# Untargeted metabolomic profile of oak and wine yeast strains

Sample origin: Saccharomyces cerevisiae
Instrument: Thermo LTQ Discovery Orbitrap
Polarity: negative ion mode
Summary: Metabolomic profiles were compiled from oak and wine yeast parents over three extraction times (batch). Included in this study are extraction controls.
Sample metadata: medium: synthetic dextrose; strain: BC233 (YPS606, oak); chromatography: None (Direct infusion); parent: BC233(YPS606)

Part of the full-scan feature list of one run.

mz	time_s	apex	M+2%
132.031	5	3.3e4	-
96.961	6	1.8e7	-
79.958	6	3.4e6	-
216.920	6	2.1e5	-
338.990	6	1.4e5	-
259.024	6	1.1e5	-
174.938	6	8.9e4	-
374.817	6	8.0e4	-
164.144	6	7.9e4	-
164.211	6	7.3e4	-
143.047	6	7.2e4	-
164.265	6	7.1e4	-
73.007	6	6.5e4	-
164.308	6	6.1e4	-
72.999	6	5.7e4	-
338.857	6	3.9e4	-
72.990	6	3.8e4	-
265.012	6	3.1e4	-
657.218	6	3.3e5	-
336.860	6	2.8e5	-
657.297	6	2.4e5	-
164.224	6	1.1e5	-
156.928	6	8.2e4	-
164.295	6	6.1e4	-
72.984	6	5.5e4	-
73.022	6	5.4e4	-
72.995	6	5.2e4	-
73.012	6	4.9e4	-
451.332	6	3.1e4	-
299.203	6	3.0e4	-
314.866	7	9.1e4	-
272.090	7	5.8e4	-
677.500	7	5.8e4	-
73.003	7	5.2e4	-
656.865	7	3.2e5	-
218.906	7	2.4e5	-
472.784	7	1.2e5	-
314.878	7	1.1e5	-
369.041	7	1.0e5	-
164.255	7	9.2e4	-
73.000	7	6.5e4	-
73.001	7	4.6e4	-
656.497	8	3.0e5	-
326.589	8	2.0e5	-
656.267	8	1.7e5	-
656.152	8	8.2e4	-
223.029	8	7.3e4	-
164.096	8	5.2e4	-
456.810	8	4.8e4	-
217.910	8	4.7e4	-
132.997	8	4.6e4	-
241.218	8	3.2e4	-
72.929	8	3.1e4	-
72.921	8	2.7e4	-
72.910	8	2.1e4	-
96.961	8	2.4e7	-
216.910	8	3.0e6	-
227.203	8	2.5e6	-
255.234	8	1.8e6	-
352.834	8	5.7e5	-
281.250	8	4.9e5	-
657.167	8	3.0e5	-
299.260	8	2.7e5	-
330.852	8	1.9e5	-
657.516	8	1.0e5	-
354.831	8	9.3e4	-
164.313	8	6.8e4	-
164.286	8	6.1e4	-
164.322	8	6.1e4	-
164.327	8	4.0e4	-
205.161	8	3.6e4	-
73.030	8	3.5e4	-
98.957	9	1.0e6	-
657.045	9	3.6e5	-
271.229	9	3.6e5	-
253.218	9	3.5e5	-
657.219	9	3.4e5	-
657.065	9	2.7e5	-
81.954	9	1.5e5	-
297.245	9	7.8e4	-
73.028	9	6.4e4	-
657.679	9	5.6e4	-
321.176	9	4.0e4	-
73.037	9	3.8e4	-
656.395	9	2.5e5	-
656.459	9	2.2e5	-
199.171	9	1.6e5	-
130.088	9	7.8e4	-
164.189	9	6.7e4	-
269.213	9	6.6e4	-
450.801	9	6.5e4	-
72.946	9	4.9e4	-
72.930	9	3.7e4	-
72.932	9	3.6e4	-
114.057	9	3.5e4	-
656.590	10	3.5e5	-
656.511	10	2.8e5	-
98.965	10	1.7e5	-
656.304	10	1.4e5	-
325.186	10	9.8e4	-
118.052	10	5.1e4	-
121.030	10	4.2e4	-
72.986	10	3.7e4	-
115.077	10	3.3e4	-
174.078	10	2.5e4	-
79.958	10	4.6e6	-
656.809	10	4.1e5	-
656.762	10	3.0e5	-
228.206	10	2.9e5	-
59.014	10	2.9e5	-
171.140	10	2.1e5	-
326.573	10	2.0e5	-
97.960	10	1.6e5	-
504.732	10	1.4e5	-
311.170	10	7.3e4	-
506.728	10	6.9e4	-
300.264	10	5.5e4	-
313.240	10	3.9e4	-
119.206	10	3.3e4	-
151.245	10	2.2e4	-
96.961	10	2.4e7	-
101.025	10	6.7e5	-
113.025	10	5.6e5	-
89.025	10	5.5e5	-
368.808	10	5.2e5	-
78.960	10	4.5e5	-
128.036	10	2.4e5	-
119.036	10	2.1e5	-
370.805	10	1.2e5	-
95.015	10	9.6e4	-
87.009	10	8.3e4	-
466.776	10	7.8e4	-
243.198	10	3.8e4	-
194.929	11	4.8e6	-
71.014	11	4.0e5	-
196.924	11	3.6e5	-
326.562	11	2.0e5	-
164.266	11	9.0e4	-
164.282	11	8.7e4	-
73.017	11	6.1e4	-
164.304	11	6.1e4	-
116.072	11	5.7e4	-
72.989	11	5.2e4	-
72.994	11	5.0e4	-
287.224	11	4.5e4	-
91.041	11	4.1e4	-
388.157	11	3.6e4	-
234.879	11	2.8e5	-
488.758	11	1.7e5	-
143.036	11	1.5e5	-
164.233	11	8.4e4	-
196.933	11	7.2e4	-
73.006	11	5.5e4	-
83.015	11	5.1e4	-
85.030	12	2.1e5	-
72.976	12	7.9e4	-
490.754	12	5.9e4	-
195.928	12	5.6e4	-
88.041	12	4.7e4	-
79.951	12	2.3e4	-
206.938	12	1.5e5	-
164.151	12	1.1e5	-
452.901	12	5.7e4	-
99.009	12	3.3e4	-
232.884	13	4.7e6	-
656.257	13	4.0e5	-
326.580	13	2.0e5	-
234.884	13	2.0e5	-
655.816	13	1.2e5	-
326.569	13	9.7e4	-
233.884	13	8.2e4	-
164.046	13	7.2e4	-
164.038	13	6.2e4	-
221.013	13	3.0e4	-
194.938	13	1.2e6	-
656.448	13	4.2e5	-
314.981	13	2.3e5	-
390.792	13	1.6e5	-
254.959	13	1.4e5	-
404.046	13	1.3e5	-
406.765	13	1.1e5	-
164.085	13	1.1e5	-
174.948	13	8.4e4	-
164.115	13	7.3e4	-
164.100	13	7.2e4	-
72.930	13	6.9e4	-
787.801	13	5.8e4	-
72.916	13	5.0e4	-
72.914	13	4.7e4	-
296.970	13	3.5e4	-
408.762	13	3.1e4	-
254.866	14	3.1e5	-
656.127	14	2.8e5	-
76.971	14	2.3e5	-
224.949	14	1.5e5	-
655.881	14	9.9e4	-
118.981	14	8.4e4	-
164.073	14	8.2e4	-
72.907	14	5.5e4	-
655.516	14	5.4e4	-
72.922	14	4.8e4	-
72.909	14	4.1e4	-
272.057	14	3.7e4	-
191.021	14	2.9e4	-
161.046	14	3.2e5	-
134.917	14	2.5e5	-
326.594	14	1.5e5	-
434.931	14	1.5e5	-
72.924	14	5.8e4	-
272.839	14	5.4e4	-
108.997	14	5.0e4	-
72.917	14	4.9e4	-
148.992	14	3.9e4	-
234.915	14	3.7e4	-
280.987	14	3.5e4	-
281.970	14	2.8e4	-
149.047	14	2.6e4	-
270.840	15	5.2e5	-
111.010	15	3.7e5	-
379.071	15	3.1e5	-
285.011	15	2.2e5	-
393.086	15	2.0e5	-
326.587	15	1.6e5	-
656.279	15	1.4e5	-
308.796	15	1.2e5	-
378.074	15	7.8e4	-
164.031	15	6.6e4	-
488.860	15	6.5e4	-
428.747	15	6.3e4	-
72.946	15	5.4e4	-
284.014	15	5.2e4	-
485.717	15	4.8e4	-
129.020	15	4.4e4	-
72.902	15	4.3e4	-
173.010	15	4.2e4	-
318.942	15	3.8e4	-
95.953	15	3.6e4	-
72.977	15	3.4e4	-
412.773	15	3.4e4	-
238.902	15	2.7e4	-
277.025	15	6.6e5	-
450.904	15	2.3e5	-
306.078	15	2.2e5	-
72.885	15	7.2e4	-
164.089	15	7.1e4	-
72.896	15	5.6e4	-
72.905	15	5.1e4	-
163.993	15	4.9e4	-
163.988	15	4.3e4	-
392.788	15	2.9e4	-
656.212	16	4.2e5	-
495.044	16	1.1e5	-
164.057	16	1.0e5	-
321.065	16	8.8e4	-
775.468	16	5.5e4	-
72.935	16	5.0e4	-
321.212	16	4.8e4	-
285.020	16	4.0e4	-
375.093	16	3.8e4	-
236.949	16	3.6e4	-
277.034	16	6.2e5	-
555.157	16	1.7e5	-
325.127	16	1.6e5	-
125.025	16	1.0e5	-
164.181	16	8.9e4	-
381.233	16	8.3e4	-
336.963	16	8.2e4	-
554.161	16	7.8e4	-
232.903	16	7.0e4	-
72.966	16	5.0e4	-
439.275	16	4.7e4	-
383.116	16	4.1e4	-
215.034	16	3.8e4	-
302.969	16	3.7e4	-
363.112	16	3.5e4	-
533.001	16	3.2e4	-
145.063	17	9.3e5	-
179.057	17	8.6e5	-
146.047	17	6.1e5	-
656.607	17	4.0e5	-
656.899	17	1.9e5	-
102.057	17	1.6e5	-
352.937	17	1.0e5	-
205.054	17	1.0e5	-
131.036	17	1.0e5	-
132.031	17	9.4e4	-
174.089	17	9.2e4	-
276.849	17	9.0e4	-
472.886	17	8.6e4	-
164.147	17	8.2e4	-
164.166	17	7.8e4	-
194.947	17	7.7e4	-
279.165	17	6.7e4	-
72.962	17	6.4e4	-
335.081	17	6.0e4	-
353.169	17	6.0e4	-
657.187	17	5.9e4	-
323.191	17	5.8e4	-
326.111	17	5.4e4	-
72.968	17	5.3e4	-
376.946	17	4.7e4	-
72.979	17	4.7e4	-
118.052	17	4.7e4	-
319.926	17	4.5e4	-
164.246	17	4.5e4	-
314.990	17	4.0e4	-
216.929	17	3.4e4	-
114.029	17	3.2e4	-
136.914	17	2.8e4	-
195.677	17	2.7e4	-
444.720	17	2.6e4	-
367.107	17	5.7e6	2
366.111	17	1.3e6	-
247.064	17	5.5e5	-
656.746	17	5.2e5	-
359.121	17	4.3e5	-
656.815	17	2.2e5	-
292.823	17	1.7e5	-
277.075	17	1.2e5	-
168.992	17	1.1e5	-
157.032	17	1.0e5	-
228.920	17	8.8e4	-
127.052	17	8.5e4	-
72.973	17	7.4e4	-
154.063	17	6.9e4	-
309.029	17	5.1e4	-
168.029	17	5.0e4	-
85.011	17	5.0e4	-
164.232	17	5.0e4	-
292.832	17	4.7e4	-
352.226	17	4.0e4	-
115.022	17	3.2e4	-
218.878	17	3.2e4	-
307.086	18	4.6e5	-
187.043	18	2.5e5	-
246.068	18	1.2e5	-
184.003	18	1.2e5	-
164.126	18	1.1e5	-
306.089	18	1.0e5	-
283.031	18	1.0e5	-
186.047	18	7.0e4	-
127.022	18	5.7e4	-
167.045	18	4.9e4	-
139.008	18	4.4e4	-
318.952	18	4.0e4	-
202.905	18	3.6e4	-
280.995	18	3.4e4	-
326.567	18	1.9e5	-
164.048	18	1.1e5	-
244.894	18	9.0e4	-
156.992	18	7.8e4	-
174.078	18	6.3e4	-
153.018	18	4.6e4	-
344.034	18	4.1e4	-
104.036	18	3.6e4	-
326.523	18	3.1e4	-
95.981	19	6.8e4	-
164.085	19	5.3e4	-
72.920	19	5.2e4	-
216.125	19	5.1e4	-
164.018	19	4.9e4	-
383.066	19	4.7e4	-
183.019	19	4.4e4	-
299.203	19	3.2e4	-
134.048	19	3.0e4	-
131.083	19	3.0e5	-
164.068	19	1.3e5	-
164.092	19	1.3e5	-
72.922	19	7.7e4	-
72.936	19	6.6e4	-
145.099	19	6.5e4	-
281.109	19	6.5e4	-
164.139	19	6.5e4	-
72.924	19	5.6e4	-
72.930	19	5.2e4	-
180.060	19	5.0e4	-
341.909	19	3.2e4	-
656.193	20	2.7e5	-
656.076	20	2.6e5	-
326.600	20	9.8e4	-
72.903	20	6.6e4	-
72.940	20	6.4e4	-
72.895	20	4.8e4	-
232.930	20	4.5e4	-
72.886	20	3.7e4	-
112.986	20	3.3e4	-
656.340	20	4.3e5	-
656.441	20	3.4e5	-
656.513	20	2.9e5	-
164.122	20	1.1e5	-
164.071	20	9.9e4	-
164.064	20	7.8e4	-
72.918	20	6.4e4	-
72.918	20	5.5e4	-
268.861	20	5.3e4	-
141.018	20	4.9e4	-
155.948	20	4.0e4	-
163.999	20	3.8e4	-
252.887	20	3.7e4	-
346.839	20	3.0e4	-
